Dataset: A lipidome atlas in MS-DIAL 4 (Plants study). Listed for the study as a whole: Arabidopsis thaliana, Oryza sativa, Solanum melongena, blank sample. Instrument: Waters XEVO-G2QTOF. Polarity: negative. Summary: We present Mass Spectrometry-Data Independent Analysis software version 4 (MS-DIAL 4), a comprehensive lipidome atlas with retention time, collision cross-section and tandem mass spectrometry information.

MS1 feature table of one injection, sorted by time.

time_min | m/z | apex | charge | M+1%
7.18 | 795.640 | 6.7e2 | - | -
7.18 | 1035.816 | 5.0e2 | - | -
7.18 | 148.052 | 4.0e2 | - | -
7.18 | 137.032 | 4.4e2 | - | -
7.18 | 130.044 | 2.7e2 | - | -
7.18 | 691.439 | 2.6e2 | - | -
7.19 | 762.606 | 3.3e2 | - | -
7.19 | 255.824 | 2.8e2 | - | -
7.19 | 938.535 | 3.5e2 | 1 | 43
7.20 | 485.285 | 2.7e2 | - | -
7.20 | 197.809 | 4.3e2 | - | -
7.20 | 754.428 | 2.5e2 | - | -
7.20 | 797.625 | 2.4e2 | - | -
7.20 | 1080.797 | 3.0e2 | - | -
7.20 | 570.564 | 2.9e2 | - | -
7.21 | 127.051 | 3.9e2 | - | -
7.21 | 732.453 | 2.7e2 | - | -
7.21 | 694.454 | 3.1e2 | - | -
7.22 | 696.473 | 6.5e2 | - | -
7.22 | 125.035 | 4.1e2 | - | -
7.22 | 692.441 | 2.6e2 | - | -
7.22 | 870.624 | 3.5e2 | - | -
7.22 | 255.828 | 3.8e2 | - | -
7.22 | 1445.944 | 3.6e2 | 1 | 66
7.22 | 134.034 | 2.5e2 | - | -
7.24 | 123.056 | 5.9e2 | - | -
7.24 | 1081.804 | 3.8e2 | - | -
7.24 | 938.534 | 3.8e2 | - | -
7.24 | 787.596 | 3.0e2 | - | -
7.24 | 197.814 | 2.8e2 | - | -
7.24 | 785.604 | 6.9e2 | - | -
7.24 | 1115.779 | 2.5e2 | - | -
7.24 | 160.979 | 2.7e2 | - | -
7.25 | 195.811 | 5.8e2 | - | -
7.25 | 123.059 | 3.6e2 | - | -
7.25 | 616.552 | 3.0e2 | - | -
7.25 | 698.488 | 2.7e2 | - | -
7.26 | 142.883 | 3.8e2 | - | -
7.26 | 112.983 | 3.2e2 | - | -
7.26 | 231.934 | 5.5e2 | - | -
7.26 | 150.068 | 2.5e2 | - | -
7.27 | 144.881 | 4.6e2 | - | -
7.27 | 199.807 | 3.0e2 | - | -
7.27 | 231.928 | 2.9e2 | - | -
7.27 | 113.036 | 2.8e2 | - | -
7.27 | 1448.982 | 5.1e2 | - | -
7.27 | 673.483 | 4.5e2 | - | -
7.27 | 148.053 | 2.8e2 | - | -
7.27 | 796.632 | 2.7e2 | - | -
7.28 | 110.036 | 3.3e2 | - | -
7.28 | 1061.817 | 2.6e2 | - | -
7.28 | 134.038 | 2.7e2 | - | -
7.29 | 672.471 | 6.5e2 | - | -
7.29 | 101.934 | 6.2e2 | - | -
7.29 | 219.845 | 3.4e2 | - | -
7.29 | 1065.818 | 3.1e2 | - | -
7.29 | 1445.933 | 3.0e2 | - | -
7.29 | 694.451 | 2.7e2 | - | -
7.29 | 377.273 | 2.6e2 | - | -
7.29 | 245.950 | 4.4e2 | - | -
7.29 | 320.715 | 3.5e2 | - | -
7.29 | 1450.962 | 2.8e2 | - | -
7.30 | 1063.794 | 5.7e2 | - | -
7.30 | 136.053 | 4.8e2 | - | -
7.30 | 699.488 | 3.2e2 | - | -
7.30 | 137.036 | 2.6e2 | - | -
7.30 | 156.981 | 2.6e2 | - | -
7.30 | 818.598 | 7.2e2 | 1 | 71
7.30 | 195.814 | 4.2e2 | - | -
7.30 | 127.050 | 3.6e2 | - | -
7.31 | 135.055 | 2.7e2 | - | -
7.31 | 1090.824 | 2.6e2 | 1 | 98
7.31 | 102.932 | 3.3e2 | - | -
7.31 | 139.050 | 2.7e2 | - | -
7.31 | 1079.811 | 2.6e2 | - | -
7.31 | 219.847 | 2.5e2 | - | -
7.32 | 937.534 | 3.7e2 | - | -
7.32 | 670.456 | 3.5e2 | - | -
7.32 | 257.821 | 3.4e2 | - | -
7.32 | 1089.819 | 3.3e2 | - | -
7.32 | 691.439 | 2.9e2 | - | -
7.32 | 820.595 | 3.9e2 | - | -
7.33 | 1449.977 | 5.6e2 | - | -
7.33 | 231.930 | 5.5e2 | - | -
7.33 | 221.842 | 3.8e2 | - | -
7.33 | 137.012 | 2.6e2 | - | -
7.34 | 697.482 | 6.3e2 | 1 | 25
7.34 | 691.423 | 5.6e2 | - | -
7.34 | 110.039 | 3.3e2 | - | -
7.34 | 694.448 | 3.2e2 | - | -
7.35 | 124.050 | 5.6e2 | - | -
7.35 | 1450.987 | 4.2e2 | - | -
7.35 | 320.716 | 3.6e2 | - | -
7.36 | 187.942 | 3.9e2 | - | -
7.36 | 134.034 | 4.7e2 | - | -
7.36 | 941.749 | 4.0e2 | - | -
7.37 | 136.055 | 4.0e2 | - | -
7.37 | 698.480 | 2.9e2 | - | -
7.37 | 691.444 | 2.6e2 | - | -
7.38 | 199.805 | 5.1e2 | - | -
7.38 | 729.426 | 3.0e2 | - | -
7.39 | 187.942 | 5.8e2 | - | -
7.39 | 144.923 | 4.3e2 | - | -
7.39 | 243.948 | 3.4e2 | - | -
7.39 | 106.039 | 2.9e2 | - | -
7.40 | 159.977 | 5.8e2 | - | -
7.40 | 144.883 | 3.9e2 | - | -
7.40 | 142.884 | 4.7e2 | - | -
7.40 | 951.512 | 2.5e2 | - | -
7.41 | 696.470 | 5.6e2 | - | -
7.41 | 124.052 | 5.2e2 | - | -
7.41 | 938.551 | 4.6e2 | - | -
7.41 | 672.461 | 4.0e2 | - | -
7.41 | 219.846 | 3.4e2 | - | -
7.41 | 231.934 | 3.7e2 | - | -
7.41 | 697.482 | 5.4e2 | 1 | 41
7.41 | 121.041 | 2.8e2 | - | -
7.42 | 195.810 | 5.6e2 | - | -
7.42 | 1057.800 | 2.9e2 | - | -
7.42 | 148.049 | 3.6e2 | - | -
7.43 | 1029.769 | 7.1e2 | 1 | 66
7.43 | 543.491 | 4.6e2 | - | -
7.44 | 1030.766 | 4.2e2 | - | -
7.44 | 142.880 | 3.1e2 | - | -
7.44 | 150.068 | 3.0e2 | - | -
7.45 | 553.526 | 5.4e2 | 1 | 49
7.45 | 1056.794 | 4.6e2 | - | -
7.45 | 123.054 | 3.6e2 | - | -
7.45 | 1153.781 | 3.5e2 | 1 | 83
7.45 | 756.442 | 2.5e2 | - | -
7.46 | 553.519 | 5.3e2 | - | -
7.46 | 197.809 | 6.0e2 | - | -
7.46 | 136.051 | 4.0e2 | - | -
7.46 | 116.929 | 2.9e2 | - | -
7.47 | 195.812 | 5.0e2 | - | -
7.48 | 122.036 | 3.4e2 | - | -
7.48 | 696.483 | 5.1e2 | - | -
7.48 | 929.744 | 4.8e2 | 1 | 68
7.48 | 160.976 | 3.4e2 | - | -
7.48 | 937.532 | 3.9e2 | - | -
7.48 | 1449.962 | 2.8e2 | - | -
7.48 | 795.393 | 2.6e2 | - | -
7.49 | 672.475 | 5.1e2 | - | -
7.49 | 672.458 | 4.7e2 | - | -
7.49 | 694.461 | 3.8e2 | - | -
7.49 | 691.442 | 3.7e2 | - | -
7.49 | 485.288 | 3.0e2 | - | -
7.50 | 134.035 | 4.1e2 | - | -
7.50 | 144.880 | 6.1e2 | - | -
7.50 | 257.822 | 5.5e2 | - | -
7.50 | 133.044 | 4.3e2 | - | -
7.50 | 144.923 | 3.8e2 | - | -
7.51 | 187.943 | 5.3e2 | - | -
7.51 | 146.967 | 3.1e2 | - | -
7.51 | 698.494 | 3.8e2 | - | -
7.52 | 159.979 | 3.5e2 | - | -
7.52 | 769.372 | 2.5e2 | - | -
7.53 | 255.823 | 4.7e2 | - | -
7.53 | 673.477 | 3.6e2 | - | -
7.53 | 197.804 | 5.6e2 | - | -
7.53 | 148.051 | 3.4e2 | - | -
7.53 | 938.543 | 4.9e2 | - | -
7.54 | 672.469 | 5.3e2 | - | -
7.54 | 1447.984 | 2.7e2 | - | -
7.55 | 137.011 | 2.6e2 | - | -
7.55 | 694.448 | 4.6e2 | - | -
7.56 | 106.038 | 3.4e2 | - | -
7.56 | 134.038 | 2.7e2 | - | -
7.56 | 137.008 | 2.9e2 | - | -
7.56 | 670.462 | 4.5e2 | - | -
7.57 | 134.034 | 5.3e2 | - | -
7.57 | 937.539 | 4.3e2 | - | -
7.57 | 245.949 | 3.9e2 | - | -
7.57 | 199.807 | 3.2e2 | - | -
7.58 | 255.825 | 4.0e2 | - | -
7.58 | 1091.833 | 3.2e2 | - | -
7.58 | 110.032 | 3.0e2 | - | -
7.58 | 115.920 | 2.8e2 | - | -
7.59 | 943.771 | 4.8e2 | - | -
7.59 | 106.042 | 3.7e2 | - | -
7.60 | 110.039 | 4.2e2 | - | -
7.60 | 146.967 | 2.5e2 | - | -
7.60 | 257.822 | 3.2e2 | - | -
7.60 | 669.460 | 5.8e2 | - | -
7.60 | 197.810 | 4.4e2 | - | -
7.60 | 945.766 | 3.1e2 | - | -
7.62 | 159.976 | 5.7e2 | - | -
7.62 | 187.941 | 3.1e2 | - | -
7.62 | 956.764 | 6.0e2 | - | -
7.62 | 231.931 | 5.5e2 | - | -
7.63 | 691.437 | 4.5e2 | - | -
7.63 | 150.069 | 3.1e2 | - | -
7.63 | 255.821 | 3.6e2 | - | -
7.64 | 102.933 | 3.1e2 | - | -
7.64 | 116.925 | 3.8e2 | - | -
7.64 | 951.534 | 3.7e2 | - | -
7.64 | 1090.857 | 3.6e2 | - | -
7.66 | 670.450 | 3.7e2 | - | -
7.66 | 162.889 | 4.2e2 | - | -
7.66 | 1089.853 | 4.1e2 | - | -
7.66 | 201.958 | 2.7e2 | - | -
7.67 | 937.534 | 5.4e2 | - | -
7.67 | 144.922 | 4.4e2 | - | -
7.68 | 1090.852 | 5.0e2 | - | -
7.68 | 258.903 | 2.8e2 | - | -
7.68 | 148.052 | 5.4e2 | - | -
7.68 | 123.058 | 3.2e2 | - | -
7.69 | 134.036 | 3.4e2 | - | -
7.69 | 199.805 | 2.9e2 | - | -
7.69 | 160.892 | 2.7e2 | - | -
7.69 | 257.820 | 3.3e2 | - | -
7.70 | 101.934 | 4.4e2 | - | -
7.70 | 952.506 | 3.2e2 | - | -
7.70 | 231.930 | 3.6e2 | - | -
7.70 | 1090.874 | 2.9e2 | - | -
7.70 | 755.435 | 2.5e2 | - | -
7.71 | 693.458 | 7.0e2 | - | -
7.71 | 697.486 | 5.5e2 | - | -
7.71 | 137.037 | 2.7e2 | - | -
7.71 | 956.760 | 3.0e2 | - | -
7.71 | 934.739 | 2.8e2 | - | -
7.71 | 1524.155 | 2.7e2 | - | -
7.71 | 677.646 | 2.5e2 | - | -
7.73 | 694.457 | 4.2e2 | - | -
7.73 | 219.849 | 3.4e2 | - | -
7.73 | 698.489 | 2.5e2 | - | -
7.73 | 197.811 | 2.5e2 | - | -
7.74 | 130.038 | 5.3e2 | - | -
7.74 | 226.897 | 3.4e2 | - | -
7.74 | 943.773 | 5.1e2 | - | -
7.74 | 102.932 | 3.7e2 | - | -
7.74 | 944.763 | 2.5e2 | - | -
7.74 | 219.846 | 3.8e2 | - | -
7.74 | 257.822 | 3.1e2 | - | -
7.74 | 182.836 | 2.7e2 | - | -
7.75 | 245.947 | 2.9e2 | - | -
7.75 | 126.032 | 2.5e2 | - | -
7.75 | 122.038 | 2.5e2 | - | -
7.76 | 1116.880 | 2.5e2 | - | -
7.76 | 124.050 | 5.3e2 | - | -
7.77 | 187.941 | 4.5e2 | - | -
7.77 | 137.012 | 2.8e2 | - | -
7.77 | 673.481 | 3.8e2 | - | -
7.77 | 257.819 | 5.3e2 | - | -
7.77 | 937.522 | 4.9e2 | - | -
7.78 | 159.977 | 6.3e2 | - | -
7.78 | 255.825 | 3.7e2 | - | -
7.79 | 1115.871 | 4.4e2 | - | -
7.79 | 231.932 | 4.2e2 | - | -
7.79 | 162.896 | 2.6e2 | - | -
7.79 | 137.038 | 2.6e2 | - | -
7.79 | 174.955 | 2.4e2 | - | -
7.80 | 123.056 | 4.4e2 | - | -
7.80 | 101.931 | 4.1e2 | - | -
7.80 | 187.946 | 4.9e2 | - | -
7.80 | 106.040 | 4.8e2 | - | -
7.80 | 201.959 | 4.0e2 | - | -
7.80 | 938.529 | 3.4e2 | - | -
7.80 | 187.936 | 2.7e2 | - | -
7.81 | 969.778 | 4.3e2 | - | -
7.81 | 197.807 | 3.7e2 | - | -
7.81 | 672.475 | 3.6e2 | - | -
7.81 | 127.053 | 3.2e2 | - | -
7.81 | 226.897 | 2.6e2 | - | -
7.82 | 124.049 | 4.8e2 | - | -
7.82 | 1067.845 | 4.0e2 | - | -
7.82 | 673.473 | 3.1e2 | - | -
7.82 | 257.822 | 2.8e2 | - | -
7.82 | 134.035 | 4.3e2 | - | -
7.82 | 970.776 | 3.4e2 | - | -
7.83 | 150.065 | 3.8e2 | - | -
7.83 | 110.038 | 3.4e2 | - | -
7.84 | 245.949 | 2.9e2 | - | -
7.84 | 112.986 | 2.4e2 | - | -
7.84 | 958.778 | 6.2e2 | 1 | 40
7.84 | 231.932 | 4.0e2 | - | -
7.85 | 255.820 | 2.9e2 | - | -
7.85 | 187.941 | 4.7e2 | - | -
7.85 | 139.006 | 2.5e2 | - | -
7.85 | 106.040 | 3.6e2 | - | -
7.86 | 1104.886 | 2.7e2 | - | -
7.87 | 110.034 | 4.2e2 | - | -
7.87 | 102.933 | 3.9e2 | - | -
7.87 | 144.923 | 3.5e2 | - | -
7.87 | 127.050 | 3.0e2 | - | -
7.87 | 672.467 | 6.4e2 | - | -
7.88 | 160.891 | 3.3e2 | - | -
7.88 | 134.038 | 2.9e2 | - | -
7.88 | 257.820 | 3.4e2 | - | -
7.90 | 159.977 | 5.0e2 | - | -
7.90 | 245.948 | 2.5e2 | - | -
7.90 | 137.008 | 2.8e2 | - | -
7.90 | 146.968 | 2.7e2 | - | -
7.91 | 148.047 | 3.9e2 | - | -
7.91 | 694.451 | 3.7e2 | - | -
7.91 | 959.777 | 3.7e2 | - | -
7.91 | 150.067 | 2.8e2 | - | -
7.91 | 120.057 | 3.0e2 | - | -
7.91 | 162.897 | 2.7e2 | - | -
7.92 | 947.742 | 2.5e2 | - | -
7.92 | 673.486 | 3.0e2 | - | -
7.93 | 959.796 | 4.2e2 | - | -
7.94 | 694.445 | 2.8e2 | - | -
7.94 | 672.458 | 6.1e2 | - | -
7.94 | 148.052 | 4.4e2 | - | -
7.94 | 219.845 | 4.3e2 | - | -
7.95 | 134.036 | 5.0e2 | - | -
7.95 | 255.818 | 3.7e2 | - | -
7.95 | 142.882 | 3.5e2 | - | -
7.95 | 106.038 | 3.5e2 | - | -
7.96 | 959.748 | 3.8e2 | - | -
7.97 | 187.943 | 4.2e2 | - | -
7.97 | 121.040 | 2.7e2 | - | -
7.97 | 970.789 | 5.8e2 | - | -
7.97 | 694.457 | 2.9e2 | - | -
7.97 | 195.809 | 2.8e2 | - | -
7.98 | 938.533 | 6.2e2 | - | -
7.98 | 226.897 | 3.4e2 | - | -
7.98 | 160.887 | 3.1e2 | - | -
7.99 | 937.536 | 6.4e2 | - | -
7.99 | 122.037 | 4.2e2 | - | -
7.99 | 231.930 | 4.0e2 | - | -
7.99 | 485.289 | 3.3e2 | - | -
7.99 | 123.057 | 4.9e2 | - | -
7.99 | 125.034 | 2.4e2 | - | -
8.00 | 939.545 | 3.6e2 | - | -
8.00 | 106.038 | 2.6e2 | - | -
8.00 | 159.977 | 6.1e2 | - | -
8.00 | 195.812 | 3.4e2 | - | -
8.00 | 957.769 | 3.3e2 | - | -
8.00 | 763.444 | 2.9e2 | - | -
8.01 | 116.928 | 2.9e2 | - | -
8.01 | 150.064 | 2.9e2 | - | -
8.01 | 219.848 | 3.7e2 | - | -
8.01 | 146.965 | 3.2e2 | - | -
8.01 | 127.052 | 3.1e2 | - | -
8.01 | 162.890 | 2.9e2 | - | -
8.01 | 144.923 | 5.6e2 | - | -
8.01 | 124.049 | 5.3e2 | - | -
8.01 | 197.808 | 4.5e2 | - | -
8.02 | 669.445 | 6.3e2 | - | -
8.02 | 672.475 | 4.8e2 | - | -
8.02 | 112.986 | 3.0e2 | - | -
8.02 | 106.044 | 4.5e2 | - | -
8.02 | 226.901 | 2.4e2 | - | -
8.03 | 697.485 | 5.4e2 | 1 | 30
8.03 | 1117.888 | 5.0e2 | 1 | 107
8.03 | 231.934 | 4.1e2 | - | -
8.03 | 962.745 | 3.0e2 | - | -
8.03 | 969.781 | 2.5e2 | - | -
8.03 | 255.825 | 3.0e2 | - | -
8.03 | 201.955 | 2.8e2 | - | -
8.03 | 110.038 | 2.7e2 | - | -
8.03 | 670.447 | 2.5e2 | - | -
8.03 | 136.047 | 2.5e2 | - | -
8.04 | 696.475 | 4.5e2 | - | -
8.04 | 102.930 | 2.8e2 | - | -
8.05 | 187.941 | 5.7e2 | - | -
8.05 | 963.756 | 3.0e2 | - | -
8.06 | 160.892 | 2.7e2 | - | -
8.06 | 962.769 | 4.5e2 | - | -
8.06 | 1118.893 | 3.6e2 | 1 | 60
8.06 | 136.051 | 5.0e2 | - | -
8.06 | 106.041 | 4.5e2 | - | -
8.06 | 159.973 | 4.4e2 | - | -
8.06 | 988.770 | 2.7e2 | - | -
8.07 | 672.468 | 5.3e2 | - | -
8.07 | 322.711 | 3.8e2 | - | -
8.07 | 226.899 | 2.5e2 | - | -
8.08 | 148.052 | 3.7e2 | - | -
8.08 | 988.783 | 3.1e2 | 1 | 96
8.08 | 961.769 | 5.7e2 | - | -
8.08 | 697.473 | 5.0e2 | - | -
8.08 | 144.926 | 3.4e2 | - | -
8.09 | 144.881 | 5.2e2 | - | -
8.09 | 320.716 | 3.4e2 | - | -
8.09 | 107.026 | 2.7e2 | - | -
8.09 | 134.036 | 3.9e2 | - | -
8.09 | 158.892 | 2.6e2 | - | -
8.09 | 245.947 | 3.0e2 | - | -
8.09 | 122.035 | 2.9e2 | - | -
8.10 | 187.940 | 4.6e2 | - | -
8.10 | 937.537 | 3.0e2 | - | -
8.11 | 257.818 | 3.3e2 | - | -
8.11 | 485.282 | 3.1e2 | - | -
8.12 | 150.067 | 3.7e2 | - | -
8.12 | 101.931 | 2.5e2 | - | -
8.12 | 231.931 | 4.7e2 | - | -
8.13 | 938.545 | 3.4e2 | - | -
8.14 | 121.040 | 5.2e2 | - | -
8.14 | 243.955 | 3.2e2 | - | -
8.14 | 105.047 | 2.8e2 | - | -
8.14 | 124.051 | 6.8e2 | - | -
8.14 | 696.466 | 6.1e2 | - | -
8.14 | 697.481 | 5.1e2 | - | -
8.14 | 102.933 | 2.8e2 | - | -
8.14 | 691.442 | 2.6e2 | - | -
8.15 | 174.957 | 3.1e2 | - | -
8.15 | 937.535 | 3.0e2 | - | -
8.15 | 137.035 | 2.4e2 | - | -
